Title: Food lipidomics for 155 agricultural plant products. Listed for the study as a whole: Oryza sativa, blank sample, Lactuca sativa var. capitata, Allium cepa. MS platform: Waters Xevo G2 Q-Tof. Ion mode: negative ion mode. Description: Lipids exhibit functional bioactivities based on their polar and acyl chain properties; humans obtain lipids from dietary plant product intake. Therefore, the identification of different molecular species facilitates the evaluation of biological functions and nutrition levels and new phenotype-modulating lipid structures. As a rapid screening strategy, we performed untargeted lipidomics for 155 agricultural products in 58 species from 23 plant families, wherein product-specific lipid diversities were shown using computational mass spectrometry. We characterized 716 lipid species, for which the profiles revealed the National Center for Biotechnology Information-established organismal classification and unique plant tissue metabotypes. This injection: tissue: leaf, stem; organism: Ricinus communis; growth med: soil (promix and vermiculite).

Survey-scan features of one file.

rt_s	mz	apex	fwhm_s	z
119	255.8171	5.1e2	2	-
119	182.8364	4.2e2	1	-
120	195.8088	7.2e2	4	-
120	199.8052	4.2e2	4	-
120	261.8916	4.7e2	3	-
120	324.7085	3.6e2	2	-
120	178.9761	3.5e2	2	-
121	671.4606	2.7e2	1	-
121	144.9261	2.3e2	3	-
121	158.9702	4.1e2	2	-
122	121.0396	3.6e2	3	-
122	132.8661	2.2e2	3	-
123	322.7155	4.9e2	8	-
123	658.4027	4.4e2	3	-
123	318.7195	2.3e2	7	-
123	182.8374	2.6e2	2	-
123	189.8625	2.2e2	2	-
123	299.8640	3.8e2	2	-
123	483.0780	3.2e2	3	-
123	631.0638	2.6e2	3	-
123	725.4153	2.6e2	4	-
124	915.4904	3.3e2	4	-
124	658.4096	3.9e2	2	1
124	301.8584	3.6e2	2	-
124	950.5752	2.9e2	2	-
124	107.0242	2.6e2	3	-
124	221.8458	8.7e2	1	-
124	297.8702	5.2e2	2	-
124	259.8180	2.5e2	4	-
125	164.8398	6.0e2	2	-
125	261.8918	5.0e2	3	-
125	303.9393	2.3e2	5	-
125	655.2066	8.1e2	3	-
125	255.8222	6.0e2	3	-
125	916.4917	2.7e2	1	-
126	635.0760	3.8e2	3	-
126	158.9738	4.0e2	5	-
127	657.2285	3.5e2	2	-
127	341.9138	2.1e2	2	-
127	297.8716	2.0e2	2	-
